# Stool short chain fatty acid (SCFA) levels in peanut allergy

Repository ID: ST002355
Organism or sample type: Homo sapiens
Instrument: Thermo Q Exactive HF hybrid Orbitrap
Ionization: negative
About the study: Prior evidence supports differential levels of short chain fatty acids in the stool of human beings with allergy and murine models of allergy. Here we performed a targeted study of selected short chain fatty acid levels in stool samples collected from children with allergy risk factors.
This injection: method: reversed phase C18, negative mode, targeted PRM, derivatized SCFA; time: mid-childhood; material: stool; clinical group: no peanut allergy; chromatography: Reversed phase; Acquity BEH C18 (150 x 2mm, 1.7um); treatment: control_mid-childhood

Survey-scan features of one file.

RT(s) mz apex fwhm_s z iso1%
634 397.0783 7.1e3 20 - -
634 254.8920 4.0e3 17 - -
634 433.1279 1.7e4 39 1 23
634 289.1059 1.4e4 4 - -
634 367.0797 1.2e4 2 - -
635 355.1950 2.3e4 11 1 23
635 300.1521 8.2e3 16 - -
635 369.1377 6.8e3 5 - -
635 297.0619 6.2e3 15 - -
635 437.0709 4.3e3 5 - -
635 393.1354 5.9e3 7 - -
635 171.8311 5.5e3 2 - -
635 175.9679 4.7e3 18 - -
635 343.8937 4.0e3 2 - -
635 210.9159 4.1e3 15 - -
635 150.9459 3.9e3 26 - -
636 458.8619 4.0e3 11 - -
636 241.1444 6.2e3 7 - -
636 157.8714 5.4e3 8 - -
636 175.8865 3.9e3 5 - -
636 457.1844 1.9e4 3 1 22
636 493.1610 4.3e3 2 - -
636 371.1066 3.8e3 2 - -
637 382.1388 7.2e3 3 - -
637 171.8309 6.6e3 4 - -
637 299.1600 1.1e4 12 - -
637 486.1687 5.3e3 4 - -
638 369.1567 8.5e3 3 - -
638 209.8333 4.6e3 29 - -
638 417.9251 4.4e3 21 - -
638 408.1525 4.2e3 3 - -
638 323.9004 3.9e3 13 - -
638 364.1128 6.1e3 2 - -
638 165.8935 4.4e3 21 - -
638 453.2860 2.6e4 3 1 26
638 227.1285 2.5e4 4 - -
638 325.1661 4.9e3 6 - -
638 419.1114 4.4e3 2 - -
639 305.1184 1.8e4 2 1 26
639 286.0964 5.2e3 2 - -
639 243.1599 1.3e4 4 - -
639 383.1429 4.2e3 3 - -
639 314.8508 4.1e3 4 - -
639 495.3177 1.1e4 13 - -
639 397.2230 5.5e3 3 - -
639 290.1974 5.1e3 9 - -
640 315.0578 3.8e3 2 - -
640 387.1146 4.9e3 12 - -
641 351.0884 1.1e4 4 - -
641 285.0969 6.1e3 5 - -
641 171.8311 4.8e3 3 - -
641 376.1128 4.5e3 2 - -
641 339.1812 3.8e3 4 - -
641 280.0439 8.3e3 3 - -
641 347.0997 4.4e3 2 - -
641 461.2911 4.3e3 1 - -
641 325.1155 4.0e3 2 - -
641 449.1195 7.1e3 3 - -
642 309.1708 2.5e4 4 1 23
642 360.1535 8.3e3 3 - -
642 265.1810 4.8e3 3 - -
642 377.1584 5.0e3 3 - -
642 297.2438 4.9e3 12 - -
642 440.2920 4.3e3 9 - -
643 171.8311 7.0e3 3 - -
643 157.8713 5.4e3 4 - -
643 356.8879 3.9e3 15 - -
643 260.1824 4.6e3 2 - -
643 341.1428 4.0e3 8 - -
643 319.8879 3.9e3 9 - -
644 311.1324 1.5e4 12 - -
644 329.2334 7.4e3 3 - -
644 287.1864 4.7e3 3 - -
644 209.0756 4.4e3 4 - -
644 255.1510 1.8e4 3 - -
644 174.9961 5.3e3 9 - -
644 380.1596 4.3e3 8 - -
644 322.0657 8.5e3 3 - -
644 214.1071 3.9e3 11 - -
645 454.1483 7.8e3 2 - -
645 152.0218 4.2e3 3 - -
645 207.1022 1.3e4 6 - -
645 417.1168 7.7e3 3 - -
645 171.8311 5.1e3 3 - -
645 218.0567 4.0e3 2 - -
645 397.0902 2.9e4 3 1 19
645 460.0864 4.4e3 4 - -
645 229.1443 1.0e4 4 - -
645 336.8560 4.0e3 5 - -
646 211.0971 1.5e4 4 - -
646 157.8712 4.7e3 5 - -
646 313.2386 4.6e3 2 - -
646 447.8084 4.3e3 13 - -
646 327.8592 4.5e3 32 - -
646 165.8936 4.1e3 5 - -
646 174.9256 4.1e3 45 - -
647 364.1128 1.6e4 3 - -
647 318.0264 9.3e3 4 - -
647 347.0104 7.3e3 3 - -
647 313.1156 1.6e4 3 - -
